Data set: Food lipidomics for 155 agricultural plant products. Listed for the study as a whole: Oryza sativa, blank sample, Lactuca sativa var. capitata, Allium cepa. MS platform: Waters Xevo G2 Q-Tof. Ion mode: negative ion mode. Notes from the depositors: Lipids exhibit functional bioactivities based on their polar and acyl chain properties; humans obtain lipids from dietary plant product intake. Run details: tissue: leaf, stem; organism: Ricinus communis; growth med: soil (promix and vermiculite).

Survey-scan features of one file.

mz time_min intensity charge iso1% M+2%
146.9694 10.84 3.4e2 - - -
146.8797 10.85 2.3e2 - - -
197.8092 10.85 6.3e2 - - -
672.4610 10.85 2.9e2 - - -
106.0401 10.86 2.6e2 - - -
324.7092 10.86 4.8e2 - - -
123.0566 10.86 1.9e2 - - -
951.5088 10.87 2.5e2 - - -
697.4770 10.89 4.4e2 - - -
189.8593 10.89 3.7e2 - - -
221.8467 10.89 4.6e2 - - -
320.7155 10.90 3.7e2 - - -
187.9416 10.90 2.2e2 - - -
106.0359 10.90 3.2e2 - - -
300.2061 10.90 2.7e2 - - -
160.8929 10.90 2.0e2 - - -
299.1971 10.90 6.8e2 - - -
322.7181 10.90 5.3e2 - - -
195.8050 10.91 4.7e2 - - -
144.8825 10.91 6.7e2 - - -
146.9663 10.91 5.0e2 - - -
669.4443 10.91 2.9e2 - - -
696.4570 10.91 2.6e2 - - -
197.8088 10.93 7.3e2 - - -
199.8047 10.93 4.5e2 - - -
320.7092 10.93 3.4e2 - - -
101.9346 10.93 2.5e2 - - -
322.7142 10.93 4.1e2 - - -
106.0407 10.93 2.0e2 - - -
937.5320 10.94 2.1e2 - - -
195.8132 10.94 5.3e2 - - -
693.4551 10.94 2.5e2 - - -
257.8210 10.94 2.4e2 - - -
671.4621 10.95 7.3e2 - - -
142.8821 10.95 7.1e2 - - -
691.4399 10.95 3.4e2 - - -
148.0491 10.95 2.1e2 - - -
109.0427 10.96 7.0e2 - - -
122.0371 10.96 2.0e2 - - -
187.9392 10.96 2.7e2 - - -
197.8101 10.97 6.1e2 - - -
134.0354 10.97 3.0e2 - - -
159.9749 10.97 2.5e2 - - -
109.0400 10.98 8.7e2 - - -
669.4510 10.98 2.8e2 - - -
219.8436 10.98 6.4e2 - - -
344.1888 10.98 3.6e2 - - -
696.4717 10.98 3.2e2 - - -
182.8361 10.98 2.8e2 - - -
938.5246 10.98 2.6e2 - - -
120.0573 10.98 1.9e2 - - -
695.4819 10.99 4.7e2 - - -
286.7588 10.99 2.3e2 - - -
288.7567 10.99 2.3e2 - - -
319.2252 10.99 2.3e2 - - -
219.8478 11.00 6.0e2 - - -
106.0416 11.00 3.6e2 - - -
182.8382 11.00 2.3e2 - - -
318.7127 11.00 2.2e2 - - -
322.7107 11.01 4.0e2 - - -
146.9685 11.01 3.3e2 - - -
199.8048 11.01 3.4e2 - - -
240.8739 11.02 2.5e2 - - -
257.8185 11.02 1.9e2 - - -
195.8111 11.02 7.7e2 - - -
197.8062 11.02 7.5e2 - - -
695.4654 11.02 4.2e2 - - -
106.0420 11.02 2.2e2 - - -
319.2317 11.02 2.9e2 - - -
157.9331 11.02 2.2e2 - - -
221.8465 11.03 3.5e2 - - -
136.0509 11.03 2.6e2 - - -
201.9538 11.03 2.5e2 - - -
693.4562 11.04 5.2e2 - - -
158.9770 11.04 8.8e2 - - -
322.7175 11.04 3.6e2 - - -
669.4408 11.04 3.2e2 - - -
148.0487 11.04 2.3e2 - - -
142.8869 11.05 4.1e2 - - -
159.9761 11.05 2.8e2 - - -
756.4395 11.05 2.1e2 - - -
320.7186 11.06 4.3e2 - - -
670.4476 11.06 2.5e2 - - -
158.8944 11.06 2.3e2 - - -
195.8096 11.07 5.4e2 - - -
288.7544 11.07 2.9e2 - - -
134.0349 11.07 2.8e2 - - -
243.8989 11.07 2.0e2 - - -
221.8408 11.07 2.3e2 - - -
187.9421 11.08 3.5e2 - - -
672.4689 11.08 2.4e2 - - -
137.0102 11.08 2.2e2 - - -
144.8751 11.08 2.1e2 - - -
697.4799 11.08 4.6e2 - - -
158.9742 11.09 7.7e2 - - -
146.9658 11.09 6.8e2 - - -
324.7145 11.09 2.4e2 - - -
161.8934 11.09 3.0e2 - - -
109.0426 11.10 5.8e2 - - -
257.8249 11.10 2.4e2 - - -
